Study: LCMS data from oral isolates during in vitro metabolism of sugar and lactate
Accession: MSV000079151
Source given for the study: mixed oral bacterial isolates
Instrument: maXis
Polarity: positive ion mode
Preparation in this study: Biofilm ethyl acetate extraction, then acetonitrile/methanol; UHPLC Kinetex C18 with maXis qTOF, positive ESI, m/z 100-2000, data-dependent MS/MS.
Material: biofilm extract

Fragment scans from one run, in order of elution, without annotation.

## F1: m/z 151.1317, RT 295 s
strong (>30%): 134.095 135.104
medium (5-30%): 106.008 120.041 120.081 122.098 136.106 151.129
weak (<5%): 105.072 106.065 107.068 108.085 110.978 130.065 132.009 146.053 148.112 149.126

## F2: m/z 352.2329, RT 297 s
strong (>30%): 352.232
medium (5-30%): 142.000 166.948 198.096 219.094 231.172 233.085 240.104 249.189 252.076 262.134 278.094 289.987 309.707 313.247 331.077 350.157 350.184

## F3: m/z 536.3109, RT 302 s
strong (>30%): 229.154 326.206 327.210
medium (5-30%): 120.978 183.111 195.114 230.150 249.957 267.120 315.124 320.966 328.122 421.162 422.380 437.187 454.130 468.104 487.545

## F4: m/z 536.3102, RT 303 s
strong (>30%): 229.154 326.206
medium (5-30%): 120.080 167.122 183.112 185.073 195.112 230.153 239.130 259.899 293.038 295.018 327.207 337.288 398.072 424.148 443.019 474.911

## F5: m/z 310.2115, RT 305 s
strong (>30%): 250.177
medium (5-30%): 251.181 310.207
weak (<5%): 124.051 136.033 169.009 173.011 188.921 194.118 219.103 221.036 238.174 252.182 253.095 261.114 297.134 307.009 308.196

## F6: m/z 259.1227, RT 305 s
strong (>30%): 259.121
medium (5-30%): 103.057 103.079 112.990 125.098 132.047 137.057 154.058 164.065 165.089 166.973 175.096 181.077 184.983 197.158 197.972 225.094 246.083

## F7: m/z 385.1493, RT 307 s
strong (>30%): 385.146
medium (5-30%): 183.980 195.070 205.995 211.140 221.961 232.083 238.064 281.100 313.217 315.392 340.020 340.126 341.018 342.152 345.110 374.115 382.177

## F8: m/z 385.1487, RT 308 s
strong (>30%): 385.146
medium (5-30%): 213.072 263.899 270.055 281.097 299.112
weak (<5%): 104.998 148.081 170.061 185.108 193.099 206.993 241.057 248.980 253.960 286.099 301.127 348.082

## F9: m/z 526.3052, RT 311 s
strong (>30%): 526.299
medium (5-30%): 130.065 144.080 158.081 167.117 168.078 170.079 171.093 172.092 181.096 215.139 227.153 228.154 255.139 267.149 312.169 395.224 413.218

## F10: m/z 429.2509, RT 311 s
strong (>30%): 158.084 227.150 298.176 429.250
medium (5-30%): 98.058 120.043 130.062 157.070 162.092 171.092 184.115 198.113 210.127 229.155 299.118 312.170 316.168 319.698

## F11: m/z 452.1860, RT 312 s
strong (>30%): 339.095 452.181
medium (5-30%): 137.085 193.999 196.940 213.053 226.032 229.149 237.128 281.116 284.103 293.086 299.096 366.091 405.222 413.263 419.122 450.160

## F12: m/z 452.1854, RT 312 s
strong (>30%): 452.183
medium (5-30%): 138.050 149.073 155.071 181.095 196.041 239.941 257.975 277.152 309.952 322.090 339.098 343.242 344.116 369.113 385.096 412.135 430.112

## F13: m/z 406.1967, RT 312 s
strong (>30%): 307.125 406.194
medium (5-30%): 188.033 193.060 193.990 201.013 212.032 220.032 237.122 263.098 299.082 320.022 342.240 343.084 357.069 363.077 394.020 398.660

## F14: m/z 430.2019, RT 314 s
strong (>30%): 174.058 229.153 299.105
medium (5-30%): 144.076 158.085 171.092 181.999 201.086 225.079 227.154 231.159 271.110 298.088 308.961 382.187 403.111 412.022 430.201

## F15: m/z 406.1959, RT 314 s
strong (>30%): 406.190
medium (5-30%): 131.009 165.062 182.055 189.137 199.121 239.078 252.038 257.080 281.069 282.991 307.125 323.223 324.068 333.079 347.110 352.111 386.288

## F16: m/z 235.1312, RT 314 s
strong (>30%): 235.130
medium (5-30%): 98.975 107.059 120.022 128.987 130.997 185.932 189.033 191.118 193.991 194.062 203.044 207.048 213.114 215.030 219.136 221.078 223.080

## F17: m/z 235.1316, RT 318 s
strong (>30%): 235.129
medium (5-30%): 90.868 144.052 145.967 149.017 154.957 163.097 176.072 180.082 182.004 193.111 201.044 203.084 205.085 205.128 225.168 233.116 233.185

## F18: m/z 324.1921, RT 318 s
strong (>30%): 324.191
medium (5-30%): 123.115 137.074 138.081 139.966 147.092 177.167 178.980 179.121 200.057 207.111 209.040 223.023 229.052 262.924 265.126 305.129 320.007

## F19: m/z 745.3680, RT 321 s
strong (>30%): 745.364
medium (5-30%): 271.939 342.137 385.112 392.103 412.972 434.806 457.423 458.539 463.234 468.199 469.121 493.133 536.007 603.010 622.031 705.950 717.367

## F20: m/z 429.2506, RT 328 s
strong (>30%): 298.173 316.161 429.248
medium (5-30%): 130.066 132.079 144.079 158.083 159.083 171.091 181.089 198.124 199.086 210.127 227.157 228.159 299.182 309.147 313.169

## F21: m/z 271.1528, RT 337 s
strong (>30%): 271.152
medium (5-30%): 122.102 133.060 147.048 166.182 179.106 187.079 190.063 190.124 193.999 201.044 201.120 203.118 206.055 216.981 232.969 237.091 255.099

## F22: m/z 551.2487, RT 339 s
strong (>30%): 551.247
medium (5-30%): 99.042 138.051 154.083 170.099 216.055 237.067 242.171 295.093 307.098 332.168 412.055 438.162 461.061 511.086 532.263 533.229 534.238

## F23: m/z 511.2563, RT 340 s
strong (>30%): 227.117 255.113 283.108
medium (5-30%): 130.066 228.122 229.152 247.033 256.115 273.089 284.105 286.002 367.154 380.164 416.998 419.203 423.071 491.172 500.665

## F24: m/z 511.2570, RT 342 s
strong (>30%): 227.117 255.113 283.108
medium (5-30%): 130.064 165.096 195.977 228.120 229.155 230.159 241.126 256.116 261.110 284.111 309.056 380.159 381.164 382.402 422.249

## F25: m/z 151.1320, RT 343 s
strong (>30%): 134.095 135.104
medium (5-30%): 91.054 120.079 121.080 132.003 136.107 148.113 151.132
weak (<5%): 94.065 105.061 106.063 108.900 123.856 131.000 134.045 136.133 139.094

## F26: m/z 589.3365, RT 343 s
strong (>30%): 219.109 236.138 326.207
medium (5-30%): 134.025 151.050 163.046 196.990 229.155 230.158 238.133 250.102 264.136 299.995 326.250 327.208 362.202 377.020 437.216

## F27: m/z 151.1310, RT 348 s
strong (>30%): 134.096 135.104
medium (5-30%): 120.079 136.110 151.130
weak (<5%): 54.023 105.071 106.066 107.073 109.068 110.014 110.970 118.064 120.026 122.093 133.005 146.995 148.112

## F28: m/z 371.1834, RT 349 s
strong (>30%): 107.969 165.007 165.127 194.915 210.095 212.992 262.157 277.219 286.352 286.985 309.028 321.712 325.101 328.996 336.229 337.111 337.997 349.003

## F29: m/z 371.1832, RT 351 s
strong (>30%): 130.995 149.056 181.085 198.000 232.948 271.936 290.085 293.942 312.230 324.807 337.118 339.001 347.999 350.001 353.182 354.168 358.009 361.191

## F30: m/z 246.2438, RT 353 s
strong (>30%): 246.242
medium (5-30%): 119.086 145.014 163.102 172.020 180.130 184.018 203.223 207.111 208.140 228.236 233.045 243.027
weak (<5%): 120.091 201.027 206.115 221.107 225.091

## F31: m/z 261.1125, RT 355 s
strong (>30%): 261.110
medium (5-30%): 107.053 139.110 156.985 160.137 161.136 166.133 169.954 171.121 175.918 186.049 187.022 188.131 203.140 220.170 226.982 250.020 250.099

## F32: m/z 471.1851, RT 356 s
strong (>30%): 471.183
medium (5-30%): 109.018 195.065 213.079 233.064 234.963 237.162 242.100 254.052 264.071 279.982 281.098 283.096 299.103 356.088 406.086 446.857 455.123

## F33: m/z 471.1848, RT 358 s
strong (>30%): 471.180
medium (5-30%): 133.051 155.110 175.033 186.924 196.103 213.074 226.068 261.104 282.097 296.085 299.112 300.130 353.116 367.137 377.689 415.930 469.199

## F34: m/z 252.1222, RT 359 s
strong (>30%): 154.063 181.075 209.069 227.079 237.065
medium (5-30%): 94.064 101.059 130.068 135.111 149.015 149.961 182.060 191.055 194.937 195.117 196.089 211.079 230.963

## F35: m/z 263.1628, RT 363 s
strong (>30%): 261.113 263.161
medium (5-30%): 120.933 135.009 153.003 164.034 165.083 172.052 180.074 194.049 201.103 201.160 206.084 209.072 213.047 215.077 218.026 231.063

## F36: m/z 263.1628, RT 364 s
strong (>30%): 261.132 263.161
medium (5-30%): 116.976 133.966 157.097 185.132 187.103 192.140 197.980 208.103 212.055 216.061 219.931 221.108 225.043 233.109 239.044 261.106

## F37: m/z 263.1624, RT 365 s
strong (>30%): 263.160
medium (5-30%): 103.051 137.082 143.001 149.007 155.073 157.105 172.125 173.045 186.051 187.106 193.102 204.157 214.214 221.034 229.070 243.040 261.130

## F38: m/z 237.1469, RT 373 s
strong (>30%): 237.145
medium (5-30%): 130.061 142.936 144.090 157.169 169.032 174.120 175.001 193.992 194.082 197.158 205.083 210.002 212.946 222.973 229.128 235.104 235.125

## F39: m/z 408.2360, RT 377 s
strong (>30%): 408.233
medium (5-30%): 151.006 158.059 184.073 186.095 204.007 208.017 264.285 267.115 285.013 294.157 346.954 347.218 352.227 369.178 373.158 387.095 406.238

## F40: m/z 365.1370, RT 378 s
strong (>30%): 365.134
medium (5-30%): 131.002 140.065 149.027 174.901 211.994 250.074 258.983 288.965 301.863 303.192 315.096 325.221 342.240 346.187 348.216 350.243 363.267

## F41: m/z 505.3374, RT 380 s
strong (>30%): 505.333
medium (5-30%): 115.034 116.069 173.077 229.161 236.963 246.068 256.064 265.259 280.932 297.147 366.049 403.895 418.223 421.983 447.289 469.134 490.150

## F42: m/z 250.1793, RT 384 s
strong (>30%): 207.112
medium (5-30%): 111.041 112.037 119.045 122.019 123.080 126.088 132.104 140.034 147.080 147.998 149.066 161.103 164.986 180.095 194.021 205.140 250.175

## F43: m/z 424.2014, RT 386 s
strong (>30%): 424.200
medium (5-30%): 108.977 113.963 130.999 136.117 201.027 203.183 221.084 249.118 253.139 270.134 323.181 337.906 344.091 344.235 345.199 405.500 415.695

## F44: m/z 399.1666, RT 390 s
strong (>30%): 167.058 266.129
medium (5-30%): 158.976 159.011 185.067 195.051 202.008 267.129 294.119 295.139 329.967 348.004 358.187 369.007 377.007 381.172 381.244 399.164

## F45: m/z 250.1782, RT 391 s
strong (>30%): 250.178
medium (5-30%): 97.989 105.032 133.105 136.978 137.043 147.116 148.071 156.990 157.100 164.062 187.142 188.921 202.067 207.111 225.019 227.111 230.081

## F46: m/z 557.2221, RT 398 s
strong (>30%): 281.099 557.216
medium (5-30%): 136.078 147.114 195.065 239.041 253.114 288.086 299.108 331.183 352.276 367.143 368.131 383.435 471.190 472.278 491.102 492.334

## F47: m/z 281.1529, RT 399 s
strong (>30%): 281.150
medium (5-30%): 101.005 123.113 132.041 151.153 172.070 179.167 201.971 207.031 207.977 226.074 227.008 233.073 235.122 237.122 238.119 248.151 268.987

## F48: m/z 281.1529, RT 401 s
strong (>30%): 281.150
medium (5-30%): 108.993 132.973 149.027 158.961 177.997 181.056 181.077 191.088 207.094 212.992 219.062 229.962 248.948 260.127 279.131 279.158 279.244

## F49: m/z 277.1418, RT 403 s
strong (>30%): 277.141
medium (5-30%): 106.010 106.073 128.987 151.075 156.885 175.072 186.005 194.970 196.002 200.151 213.981 223.089 228.965 237.923 238.964 261.059 275.164

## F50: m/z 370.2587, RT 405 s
strong (>30%): 222.151 240.012 256.068 266.131 269.931 282.041 297.985 310.047 315.145 327.956 328.995 329.989 343.205 349.003 350.012 351.656 352.025 358.014

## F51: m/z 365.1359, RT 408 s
strong (>30%): 365.134
medium (5-30%): 130.063 135.007 161.126 217.106 219.047 232.924 233.088 247.146 253.107 264.045 268.134 303.019 305.115 318.102 323.005 326.081 363.211

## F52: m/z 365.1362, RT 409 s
strong (>30%): 365.136
medium (5-30%): 156.064 160.122 173.132 183.104 186.962 230.996 249.008 255.074 264.061 281.152 292.011 345.151 346.876 349.033 363.108 363.181 363.199

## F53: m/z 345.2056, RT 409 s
strong (>30%): 343.182 345.203
medium (5-30%): 110.104 155.113 180.090 193.849 193.988 197.032 208.934 225.130 231.138 236.057 238.995 257.106 267.116 302.091 322.272 329.215

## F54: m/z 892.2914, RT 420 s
strong (>30%): 874.275 875.280 892.287
medium (5-30%): 135.000 269.152 444.894 459.025 515.094 544.472 576.446 586.486 615.982 643.999 658.504 685.224 746.003 802.263 870.341

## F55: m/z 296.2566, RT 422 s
strong (>30%): 296.255
medium (5-30%): 133.065 137.962 173.997 177.162 180.005 181.013 192.085 199.152 204.932 204.991 212.075 216.987 237.135 253.057 265.253 281.173 282.053

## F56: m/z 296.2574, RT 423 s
strong (>30%): 296.254
medium (5-30%): 107.086 139.109 149.139 157.100 157.125 167.107 171.099 173.092 181.021 189.126 199.116 208.957 214.928 231.221 235.110 257.246 277.214

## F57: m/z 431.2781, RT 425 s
strong (>30%): 431.275
medium (5-30%): 232.083 379.222
weak (<5%): 96.975 138.128 171.103 186.924 186.984 188.933 239.229 262.005 280.102 286.073 291.113 332.078 353.966 382.126 386.167

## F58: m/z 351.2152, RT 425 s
strong (>30%): 351.214
medium (5-30%): 96.094 156.143 159.109 163.118 173.069 199.150 217.095 237.119 238.881 256.099 271.119 275.132 284.090 317.215 329.002 333.170 333.198

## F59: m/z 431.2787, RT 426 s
strong (>30%): 431.275
medium (5-30%): 319.236
weak (<5%): 157.030 174.123 206.999 274.063 286.150 306.117 310.099 310.271 314.224 319.125 355.266 385.233 387.138 387.201 419.143 425.359

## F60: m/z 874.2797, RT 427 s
strong (>30%): 255.156 874.277
medium (5-30%): 146.077 316.139 341.221 365.973 369.193 452.089 476.204 562.210 616.179 633.211 633.832 636.244 648.181 659.166 721.226 872.280
